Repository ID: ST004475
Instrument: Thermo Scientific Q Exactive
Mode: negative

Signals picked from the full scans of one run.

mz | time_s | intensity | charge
550.879 | 335 | 2.8e5 | -
510.934 | 335 | 1.5e5 | -
240.952 | 335 | 1.1e5 | -
354.924 | 335 | 1.0e5 | -
450.614 | 335 | 9.2e4 | -
884.761 | 335 | 8.3e4 | -
828.854 | 335 | 5.9e4 | -
157.306 | 335 | 4.8e4 | -
686.811 | 336 | 3.4e5 | -
452.902 | 336 | 3.0e5 | -
337.974 | 336 | 2.5e5 | 1
353.156 | 336 | 2.3e5 | -
412.957 | 336 | 2.3e5 | 1
842.829 | 336 | 2.1e5 | 1
648.855 | 336 | 2.1e5 | 1
552.894 | 336 | 2.1e5 | -
534.922 | 336 | 1.9e5 | -
338.929 | 336 | 1.9e5 | -
490.857 | 336 | 1.2e5 | -
352.735 | 336 | 1.1e5 | -
632.899 | 336 | 1.0e5 | -
451.227 | 336 | 8.2e4 | -
590.832 | 336 | 8.0e4 | -
690.807 | 336 | 6.1e4 | -
631.905 | 336 | 5.8e4 | -
730.876 | 336 | 5.7e4 | -
453.896 | 336 | 5.4e4 | -
134.945 | 336 | 4.4e4 | -
355.156 | 336 | 3.2e4 | -
314.980 | 336 | 2.8e5 | -
784.788 | 336 | 2.4e5 | -
352.732 | 336 | 2.2e5 | -
157.930 | 336 | 2.2e5 | -
728.878 | 336 | 1.2e5 | -
436.906 | 336 | 8.9e4 | -
650.872 | 336 | 8.5e4 | -
604.865 | 336 | 8.3e4 | -
940.804 | 336 | 7.3e4 | -
494.956 | 336 | 6.1e4 | -
171.006 | 336 | 6.0e4 | -
357.944 | 336 | 5.6e4 | -
747.853 | 336 | 5.2e4 | 1
158.925 | 337 | 3.0e5 | -
160.993 | 337 | 2.8e5 | -
353.160 | 337 | 1.3e5 | -
136.016 | 337 | 7.2e4 | -
172.985 | 337 | 6.9e4 | -
450.618 | 337 | 5.9e4 | -
768.813 | 337 | 4.6e4 | -
312.932 | 337 | 1.7e5 | -
158.970 | 337 | 1.6e5 | -
688.809 | 337 | 1.4e5 | -
533.928 | 337 | 9.5e4 | -
254.839 | 337 | 9.0e4 | -
670.836 | 337 | 5.4e4 | -
451.231 | 337 | 5.1e4 | -
355.159 | 337 | 4.0e4 | -
173.082 | 338 | 7.1e4 | -
490.914 | 338 | 6.6e4 | -
492.855 | 338 | 5.2e4 | -
339.972 | 338 | 4.5e4 | -
394.878 | 338 | 4.1e4 | -
414.955 | 338 | 3.9e4 | -
99.047 | 338 | 6.1e4 | -
632.881 | 338 | 3.8e4 | -
294.903 | 339 | 8.9e4 | -
516.951 | 339 | 7.2e4 | -
186.017 | 339 | 5.4e4 | -
281.249 | 339 | 5.0e4 | -
614.927 | 339 | 3.6e4 | -
418.974 | 340 | 1.9e5 | -
392.937 | 340 | 1.4e5 | -
294.960 | 340 | 9.5e4 | -
352.213 | 340 | 8.3e4 | -
314.005 | 340 | 7.6e4 | -
205.989 | 340 | 7.1e4 | -
188.056 | 340 | 5.0e4 | -
572.860 | 340 | 4.2e4 | -
130.061 | 340 | 1.8e5 | -
379.197 | 340 | 1.4e5 | -
317.160 | 340 | 1.4e5 | -
265.075 | 340 | 1.3e5 | -
305.160 | 340 | 1.2e5 | -
333.155 | 340 | 1.1e5 | -
361.187 | 340 | 1.0e5 | -
519.348 | 340 | 8.5e4 | -
411.982 | 340 | 8.1e4 | -
301.166 | 340 | 8.1e4 | -
403.234 | 340 | 6.9e4 | -
431.229 | 340 | 6.8e4 | -
393.213 | 340 | 6.3e4 | -
479.286 | 340 | 5.5e4 | -
319.176 | 340 | 5.3e4 | -
221.155 | 340 | 5.1e4 | -
417.213 | 340 | 5.0e4 | -
519.317 | 340 | 4.8e4 | -
435.224 | 340 | 4.6e4 | -
170.082 | 340 | 4.2e4 | -
451.255 | 340 | 4.1e4 | -
489.270 | 340 | 3.9e4 | -
